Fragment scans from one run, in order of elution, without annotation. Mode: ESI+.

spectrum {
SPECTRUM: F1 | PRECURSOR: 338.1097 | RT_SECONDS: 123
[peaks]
115.955|661
133.087|745
137.065|999
279.228|678
300.878|762
313.115|271
315.027|508
316.179|542
317.838|576
319.291|474
322.986|729
331.208|474
334.363|661
338.108|745
}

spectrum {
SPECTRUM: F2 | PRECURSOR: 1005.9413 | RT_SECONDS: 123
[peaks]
157.041|419
229.025|48
253.952|304
601.018|514
789.973|266
852.896|48
853.632|352
855.255|466
862.523|314
887.681|390
897.308|257
943.991|999
944.286|247
944.998|247
989.963|238
1005.952|257
}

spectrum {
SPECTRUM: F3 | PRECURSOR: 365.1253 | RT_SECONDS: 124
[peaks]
127.932|150
237.117|999
260.708|699
264.871|974
314.081|999
319.149|874
343.885|974
361.364|300
361.739|300
363.114|874
363.266|824
}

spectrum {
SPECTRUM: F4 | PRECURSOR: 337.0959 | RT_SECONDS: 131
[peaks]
119.917|145
149.068|117
184.990|200
205.191|127
210.196|107
217.884|117
243.034|162
243.137|86
255.716|152
295.972|117
311.174|114
312.024|190
318.765|55
319.216|127
335.215|138
335.255|93
337.100|999
}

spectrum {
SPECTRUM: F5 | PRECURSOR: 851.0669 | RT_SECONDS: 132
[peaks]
244.816|220
292.088|138
338.891|193
383.950|165
387.068|338
409.940|262
427.016|262
428.984|220
431.957|379
557.506|145
576.124|193
583.802|152
595.488|324
602.923|124
635.404|124
655.223|179
659.193|110
721.059|158
790.745|241
803.936|131
804.336|179
804.664|207
807.998|999
808.270|110
809.003|372
809.980|248
811.028|248
847.670|152
}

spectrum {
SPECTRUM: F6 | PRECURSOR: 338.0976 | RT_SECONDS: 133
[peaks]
243.134|515
257.968|406
277.691|406
283.914|999
294.689|796
295.120|780
301.165|468
314.127|343
319.266|468
321.164|780
321.207|390
323.920|624
}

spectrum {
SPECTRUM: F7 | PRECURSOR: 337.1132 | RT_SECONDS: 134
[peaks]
165.047|695
167.137|347
202.993|695
205.057|999
217.878|673
269.206|760
290.098|326
293.887|630
301.162|565
314.024|869
329.916|326
}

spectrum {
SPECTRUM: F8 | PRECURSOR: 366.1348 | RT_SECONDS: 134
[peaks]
237.052|300
268.276|283
274.931|477
282.879|159
301.034|106
323.222|203
340.156|203
349.228|274
360.226|406
366.135|999
}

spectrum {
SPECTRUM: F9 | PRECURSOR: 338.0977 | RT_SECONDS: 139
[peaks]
83.033|921
163.076|724
224.998|705
225.039|450
269.794|999
295.113|627
333.672|274
336.123|784
336.167|509
336.221|450
}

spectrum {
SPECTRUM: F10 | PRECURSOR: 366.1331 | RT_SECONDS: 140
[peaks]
133.100|862
151.183|920
203.022|822
216.253|744
254.086|685
286.038|646
290.179|489
305.220|999
311.044|646
315.129|626
333.130|568
}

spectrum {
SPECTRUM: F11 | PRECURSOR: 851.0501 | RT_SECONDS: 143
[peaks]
343.110|351
373.146|278
427.785|204
443.148|314
544.420|426
559.500|333
569.146|370
573.132|398
653.121|231
655.977|148
674.959|398
675.963|176
681.661|296
741.533|268
759.538|213
767.038|546
772.925|416
799.236|213
803.405|342
807.744|157
808.003|999
808.128|240
808.997|684
809.464|157
810.036|240
828.752|250
843.676|204
851.055|638
}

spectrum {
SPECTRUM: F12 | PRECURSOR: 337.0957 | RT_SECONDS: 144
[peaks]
135.055|849
174.044|516
174.959|616
191.178|533
215.066|599
223.088|516
236.963|533
242.058|616
243.075|682
276.157|566
295.161|732
312.214|732
316.041|682
318.154|200
319.238|483
320.922|632
322.025|366
332.952|316
335.237|999
}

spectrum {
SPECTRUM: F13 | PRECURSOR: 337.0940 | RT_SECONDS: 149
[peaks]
151.070|999
158.060|777
177.074|925
185.955|518
190.054|777
223.096|666
241.111|647
245.071|721
247.047|721
247.768|981
250.035|758
261.101|758
264.149|536
270.324|721
271.041|500
277.197|777
279.059|795
279.219|777
279.884|906
285.947|740
288.071|795
293.843|795
313.214|906
317.207|555
320.191|518
333.061|426
335.181|740
335.223|814
}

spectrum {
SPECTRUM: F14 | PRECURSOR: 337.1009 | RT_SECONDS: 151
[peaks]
203.127|145
220.116|133
223.085|74
225.105|74
226.113|120
227.122|106
258.915|96
262.028|74
265.146|83
267.113|61
291.123|91
311.191|91
314.208|96
316.077|74
316.862|96
318.200|47
318.893|120
319.305|108
331.994|108
332.952|64
335.106|22
335.175|76
335.211|91
337.103|999
}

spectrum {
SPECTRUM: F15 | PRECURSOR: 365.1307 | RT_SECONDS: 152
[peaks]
125.013|97
142.964|91
154.000|51
154.099|114
162.825|89
172.169|55
183.108|70
195.095|80
205.049|66
231.926|99
253.068|49
253.103|85
262.995|66
267.273|72
291.966|76
304.302|34
307.059|44
321.022|76
325.003|74
328.175|61
331.121|74
339.951|27
346.866|70
349.734|93
359.245|66
363.251|66
365.135|999
}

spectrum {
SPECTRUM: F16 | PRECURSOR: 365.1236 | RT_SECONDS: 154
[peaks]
151.075|912
193.159|999
237.994|782
244.956|868
266.749|999
283.040|152
283.130|630
306.874|716
323.065|803
326.199|478
341.244|716
363.175|564
}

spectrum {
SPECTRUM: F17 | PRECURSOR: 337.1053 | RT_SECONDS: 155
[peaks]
125.096|31
135.052|133
159.859|55
206.045|86
223.094|73
225.004|115
229.007|119
244.990|80
252.274|102
275.087|33
283.153|91
284.935|113
290.013|69
296.980|99
311.188|24
313.196|64
321.332|124
333.232|66
333.712|27
335.175|60
337.104|999
}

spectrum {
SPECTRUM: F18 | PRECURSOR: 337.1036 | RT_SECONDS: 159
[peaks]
156.889|180
182.973|150
197.129|105
212.915|143
223.091|135
227.930|135
237.156|94
247.154|150
258.080|86
281.892|94
289.888|124
303.189|116
303.328|79
303.782|60
303.879|64
335.164|120
337.105|999
}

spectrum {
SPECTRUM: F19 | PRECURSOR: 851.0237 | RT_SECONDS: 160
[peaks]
291.079|260
295.188|311
388.068|462
409.199|428
424.994|235
433.182|294
450.832|319
458.974|302
460.942|235
461.754|302
470.792|244
483.137|403
508.032|252
551.039|269
562.107|319
602.136|277
619.144|411
645.205|428
667.168|227
676.988|286
693.598|386
698.071|277
803.230|311
803.998|370
807.990|999
808.984|260
809.040|269
832.199|252
}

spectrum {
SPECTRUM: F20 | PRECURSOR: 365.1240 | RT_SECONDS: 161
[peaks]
135.045|787
166.813|242
229.034|757
239.138|726
243.050|484
244.274|227
250.123|741
259.024|409
279.202|484
284.052|999
296.760|545
326.019|454
333.137|939
357.241|711
362.246|530
}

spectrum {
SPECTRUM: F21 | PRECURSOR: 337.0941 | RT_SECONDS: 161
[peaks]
104.107|895
104.951|874
122.841|104
127.116|811
139.034|999
178.064|562
199.065|915
215.081|624
222.040|437
225.042|749
227.077|936
233.094|791
241.835|853
245.158|915
274.071|707
285.093|729
299.179|250
304.084|500
335.117|541
335.179|936
}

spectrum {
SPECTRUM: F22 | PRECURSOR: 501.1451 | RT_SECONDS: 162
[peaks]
137.056|659
155.104|659
213.025|879
213.086|819
266.077|719
268.090|899
283.160|859
301.106|819
303.118|819
383.194|439
430.903|779
435.987|779
442.126|879
474.986|659
490.021|819
499.233|779
499.379|999
}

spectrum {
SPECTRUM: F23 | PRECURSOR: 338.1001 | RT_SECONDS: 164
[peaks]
109.063|835
118.123|472
135.175|618
198.933|872
204.044|999
211.028|799
212.990|727
215.999|563
225.108|727
225.129|727
254.038|872
263.008|854
295.100|981
295.188|708
297.343|418
311.051|690
315.045|545
321.275|545
334.265|400
334.869|690
335.204|599
336.262|545
}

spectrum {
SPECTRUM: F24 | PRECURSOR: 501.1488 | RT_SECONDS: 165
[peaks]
150.977|795
156.040|721
179.066|721
189.068|500
233.076|536
236.155|574
238.984|610
241.142|629
255.073|980
258.134|684
263.037|666
280.137|814
285.163|555
299.082|906
301.220|629
310.065|721
329.034|500
341.898|721
379.102|999
381.221|500
383.091|832
386.235|795
407.052|555
411.158|500
426.465|740
493.119|536
499.188|777
499.268|610
}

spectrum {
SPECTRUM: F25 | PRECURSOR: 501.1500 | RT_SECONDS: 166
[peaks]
137.061|654
185.082|654
207.040|817
217.047|817
223.035|836
241.152|654
253.113|872
258.009|890
267.110|654
283.073|690
283.120|836
310.178|799
311.044|999
325.269|563
349.146|817
354.837|708
375.075|600
383.401|708
390.043|708
393.134|781
403.930|672
409.119|836
417.857|581
421.159|745
442.482|726
470.067|726
483.316|636
492.889|872
}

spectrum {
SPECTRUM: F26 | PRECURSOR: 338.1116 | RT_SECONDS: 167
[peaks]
159.100|350
175.107|510
202.223|370
212.198|340
226.107|320
227.087|390
235.123|280
241.074|450
255.869|270
271.005|150
272.889|340
273.893|320
279.844|90
283.056|399
336.214|270
338.107|999
}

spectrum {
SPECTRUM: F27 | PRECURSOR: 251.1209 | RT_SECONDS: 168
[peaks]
95.049|211
109.061|346
115.076|269
144.011|211
156.025|391
159.083|224
166.922|205
188.065|301
193.090|384
207.112|365
212.091|340
231.021|211
232.078|282
235.156|263
244.782|83
249.069|282
249.107|192
249.189|154
251.123|999
}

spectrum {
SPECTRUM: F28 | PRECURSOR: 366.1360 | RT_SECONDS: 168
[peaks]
152.893|368
179.067|368
189.794|442
198.117|599
207.072|442
211.058|294
267.202|599
269.905|263
296.702|242
303.143|347
359.026|473
366.140|999
}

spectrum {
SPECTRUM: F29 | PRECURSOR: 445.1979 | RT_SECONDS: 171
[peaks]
167.037|210
178.064|163
185.079|134
187.110|134
193.082|148
199.107|148
201.044|196
212.126|148
220.146|139
235.126|148
241.142|153
253.204|306
256.092|244
263.102|287
265.142|999
265.895|143
267.120|191
267.159|158
283.150|163
291.211|172
301.003|177
305.084|153
307.149|182
329.114|158
367.268|182
381.050|225
414.110|196
441.077|315
}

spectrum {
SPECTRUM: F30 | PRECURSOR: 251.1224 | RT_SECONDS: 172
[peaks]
87.945|156
115.957|112
130.066|89
131.925|62
151.004|165
185.079|129
191.181|138
205.074|223
207.140|147
218.922|58
224.213|192
227.074|183
231.063|143
233.213|174
235.046|138
249.073|138
249.106|343
249.153|227
251.124|999
}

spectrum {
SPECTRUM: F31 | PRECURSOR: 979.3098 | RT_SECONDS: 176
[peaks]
139.855|184
229.085|94
233.034|160
238.996|135
255.939|153
256.069|153
304.056|108
332.796|166
351.154|139
366.022|132
404.458|142
464.092|125
498.144|160
499.197|219
501.162|999
502.138|212
502.171|128
503.161|128
511.033|166
532.197|97
655.168|128
759.286|205
763.080|156
788.106|118
788.956|128
863.078|125
905.668|128
943.993|101
}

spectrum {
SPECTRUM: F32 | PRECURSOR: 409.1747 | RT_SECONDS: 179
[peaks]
108.020|198
132.055|152
175.141|173
189.062|202
193.015|181
207.060|198
235.101|152
236.146|219
237.120|232
241.140|329
251.128|169
267.049|190
276.148|194
283.113|223
299.193|223
323.043|164
338.060|173
341.233|207
342.145|156
342.245|173
347.074|173
349.076|190
359.151|181
383.065|367
390.140|164
390.216|156
399.148|181
409.181|999
}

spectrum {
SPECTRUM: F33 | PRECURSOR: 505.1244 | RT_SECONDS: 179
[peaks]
109.025|577
120.880|389
155.077|721
245.138|466
249.113|544
251.126|999
252.126|444
253.110|399
267.179|621
275.093|599
281.124|444
293.106|533
309.172|311
347.158|477
360.094|444
363.008|521
371.081|500
375.029|366
386.188|322
403.170|410
441.118|410
442.139|588
466.024|399
471.077|500
475.164|344
487.166|466
497.793|355
503.169|588
}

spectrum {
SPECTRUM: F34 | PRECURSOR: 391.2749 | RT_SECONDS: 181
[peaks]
117.931|588
119.140|599
134.992|621
149.026|999
167.040|500
167.067|621
239.067|522
242.954|477
253.005|444
259.049|577
267.088|200
283.120|422
307.066|522
311.160|389
345.082|599
350.024|333
357.177|333
361.084|366
375.036|377
389.119|133
}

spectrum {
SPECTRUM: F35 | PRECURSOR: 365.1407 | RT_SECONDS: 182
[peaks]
139.045|101
167.029|71
180.821|55
191.076|92
197.124|93
205.086|51
221.175|55
245.099|93
247.094|118
251.128|82
255.026|71
256.857|86
267.263|74
270.979|69
279.056|63
283.050|97
287.045|80
297.834|74
313.080|78
320.109|71
323.143|82
325.071|78
338.224|99
349.209|61
357.899|107
363.171|65
363.239|80
365.137|999
}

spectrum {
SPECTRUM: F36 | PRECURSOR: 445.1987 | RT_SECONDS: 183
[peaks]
88.980|89
129.056|109
159.108|78
173.105|83
182.059|87
192.123|116
193.089|190
199.121|83
203.975|87
207.103|107
220.066|101
226.789|80
227.128|81
241.108|81
247.136|271
248.142|81
249.088|93
265.144|999
265.186|111
266.146|144
335.408|95
358.713|89
372.078|89
383.112|93
430.056|114
442.436|89
443.072|91
443.264|99
}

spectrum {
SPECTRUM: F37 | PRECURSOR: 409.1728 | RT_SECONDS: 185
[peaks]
95.083|515
122.005|406
158.824|999
184.072|468
201.004|578
209.116|297
213.927|500
234.113|640
234.134|265
237.098|843
249.063|734
263.198|562
273.814|515
278.145|687
279.172|624
295.144|484
297.240|687
305.171|640
346.092|624
359.112|203
367.115|578
373.134|500
384.133|890
389.225|531
393.146|718
406.173|453
407.192|359
407.670|703
}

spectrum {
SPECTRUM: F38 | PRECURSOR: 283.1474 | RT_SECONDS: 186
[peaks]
127.161|115
147.116|88
151.041|96
153.090|82
155.106|88
165.057|84
169.083|88
182.097|98
184.060|117
189.994|88
194.061|107
200.117|92
213.031|92
222.120|82
227.035|82
241.025|166
245.080|92
249.148|127
251.085|213
253.075|102
254.076|94
259.867|84
260.059|90
260.146|82
265.140|239
266.138|84
281.134|223
283.151|999
}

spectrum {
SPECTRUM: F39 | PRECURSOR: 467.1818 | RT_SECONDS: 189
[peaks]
111.107|125
135.115|143
176.075|131
209.081|39
235.174|83
237.107|116
241.037|119
251.122|137
264.039|98
267.136|110
271.061|122
272.100|131
283.157|116
293.133|152
293.164|125
295.065|134
341.898|98
345.119|59
349.072|137
373.123|98
387.108|143
393.458|152
398.214|59
426.230|137
442.155|56
461.797|51
461.955|54
467.186|999
}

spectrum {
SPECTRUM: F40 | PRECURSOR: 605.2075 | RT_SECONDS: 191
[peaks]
226.993|201
263.153|235
267.155|343
281.134|220
283.167|240
284.146|240
295.879|215
337.120|196
349.157|196
365.137|235
365.169|255
365.211|220
372.155|245
381.170|225
393.146|206
445.107|201
445.184|235
483.185|211
492.429|245
500.104|264
506.669|269
510.601|260
542.161|250
548.510|215
579.846|206
601.726|220
602.131|230
603.205|999
}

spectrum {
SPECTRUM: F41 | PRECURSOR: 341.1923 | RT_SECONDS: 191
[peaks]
103.054|345
105.043|353
111.042|264
116.056|250
138.036|323
145.054|397
157.096|235
163.074|397
164.082|316
167.089|272
181.053|345
182.051|353
197.073|367
201.132|301
213.008|367
223.130|235
242.104|345
249.107|235
278.165|191
283.147|257
297.141|191
302.112|294
302.150|411
320.049|264
322.017|309
324.228|242
339.178|573
341.192|999
}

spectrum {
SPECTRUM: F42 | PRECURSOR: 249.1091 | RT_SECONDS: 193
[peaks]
98.074|307
115.054|280
117.115|258
121.103|214
122.844|302
129.069|230
135.080|230
139.039|313
165.024|192
175.101|220
178.098|176
184.076|263
185.114|258
211.086|214
215.057|291
217.141|241
220.107|170
231.126|132
233.073|154
234.113|137
247.097|313
247.128|220
249.111|999
}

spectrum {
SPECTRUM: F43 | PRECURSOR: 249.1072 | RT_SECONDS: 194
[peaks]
93.940|383
129.069|465
135.050|418
155.061|558
157.073|186
159.079|558
161.062|697
161.097|593
185.063|337
188.078|511
195.111|407
203.072|500
203.794|709
205.077|999
206.122|674
211.080|407
213.112|476
214.856|546
231.127|430
232.123|441
247.096|476
247.132|523
}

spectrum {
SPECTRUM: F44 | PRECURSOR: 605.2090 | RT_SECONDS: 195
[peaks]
151.041|190
196.236|184
241.083|174
271.064|251
284.149|179
294.122|256
295.185|190
301.165|205
308.147|179
309.133|179
323.129|179
323.157|184
337.156|190
341.210|292
342.189|179
391.112|205
402.171|174
410.920|220
437.081|169
440.144|184
465.297|266
469.126|179
483.858|230
487.016|225
527.034|205
546.028|215
547.186|210
603.201|999
}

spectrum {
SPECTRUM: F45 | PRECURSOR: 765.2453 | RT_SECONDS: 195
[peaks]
163.074|157
167.063|98
189.060|109
189.095|114
238.024|98
240.058|128
249.113|106
273.024|109
279.085|149
309.074|106
317.047|109
327.076|98
354.091|109
369.196|109
413.429|149
419.065|151
419.179|109
440.136|98
444.116|120
461.253|112
477.061|104
499.188|106
539.198|104
549.176|101
580.699|154
584.306|128
603.200|154
765.253|999
}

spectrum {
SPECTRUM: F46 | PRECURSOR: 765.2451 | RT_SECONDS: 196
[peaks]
80.114|277
182.083|220
188.059|214
204.966|214
218.092|214
265.065|256
339.176|225
347.808|293
349.090|220
379.179|225
402.159|209
421.199|282
437.259|241
442.142|214
453.146|230
475.077|261
487.165|230
531.196|277
552.147|214
559.208|251
591.182|241
594.187|220
603.196|314
604.203|225
640.113|214
681.209|256
762.755|246
765.252|999
}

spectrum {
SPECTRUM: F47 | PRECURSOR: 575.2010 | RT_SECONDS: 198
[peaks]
111.044|273
173.077|352
177.035|280
200.945|359
205.083|266
251.125|302
259.129|309
287.054|999
288.067|338
301.103|316
305.133|302
307.149|273
309.172|273
313.298|280
314.066|251
319.102|295
322.139|259
323.143|366
337.101|280
365.138|273
370.153|302
399.143|266
417.104|251
417.154|510
425.091|338
433.066|251
435.102|352
489.210|316
}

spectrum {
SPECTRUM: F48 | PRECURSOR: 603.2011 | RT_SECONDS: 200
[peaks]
189.815|155
222.123|162
235.022|108
249.107|159
254.085|168
263.134|133
267.081|149
270.176|162
284.159|149
305.164|114
307.156|203
317.093|143
327.148|114
353.189|140
355.215|117
358.140|168
365.153|124
367.202|120
464.207|140
482.083|155
482.550|117
513.997|140
514.151|143
517.134|165
531.980|155
593.299|130
601.223|127
603.198|999
}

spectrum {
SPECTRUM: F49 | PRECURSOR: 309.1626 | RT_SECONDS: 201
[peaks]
97.028|251
145.107|270
147.085|264
153.073|288
159.082|282
174.970|276
195.111|361
197.084|239
207.080|233
207.131|325
209.107|337
211.025|245
221.100|227
229.148|300
237.095|276
241.043|319
254.012|257
263.098|270
275.205|276
283.019|319
289.076|233
289.139|288
290.078|331
291.190|282
293.169|257
296.845|245
307.109|337
307.153|999
}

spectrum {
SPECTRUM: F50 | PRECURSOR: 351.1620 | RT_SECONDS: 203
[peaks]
123.045|521
151.031|479
165.088|507
165.992|479
167.076|591
171.129|662
195.086|408
199.149|464
201.089|450
211.972|464
219.107|676
222.016|690
224.052|633
237.957|563
240.031|633
245.055|591
245.083|408
245.149|521
267.161|577
293.113|549
303.120|563
304.160|436
310.083|408
317.111|577
320.091|774
322.124|591
347.831|521
349.163|999
}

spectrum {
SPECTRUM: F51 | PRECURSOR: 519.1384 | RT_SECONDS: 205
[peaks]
157.061|99
160.093|110
166.898|135
173.003|113
181.041|133
181.075|104
181.084|158
182.051|121
217.138|141
241.136|96
249.924|99
264.971|96
265.133|96
279.162|181
281.137|121
285.035|135
324.074|150
337.101|127
361.163|198
383.119|144
396.151|144
400.031|104
415.467|150
423.170|133
432.110|107
485.037|104
517.159|127
519.144|999
}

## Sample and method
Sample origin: Homo sapiens
Instrument: maXis
Sample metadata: material: skin swab
Project: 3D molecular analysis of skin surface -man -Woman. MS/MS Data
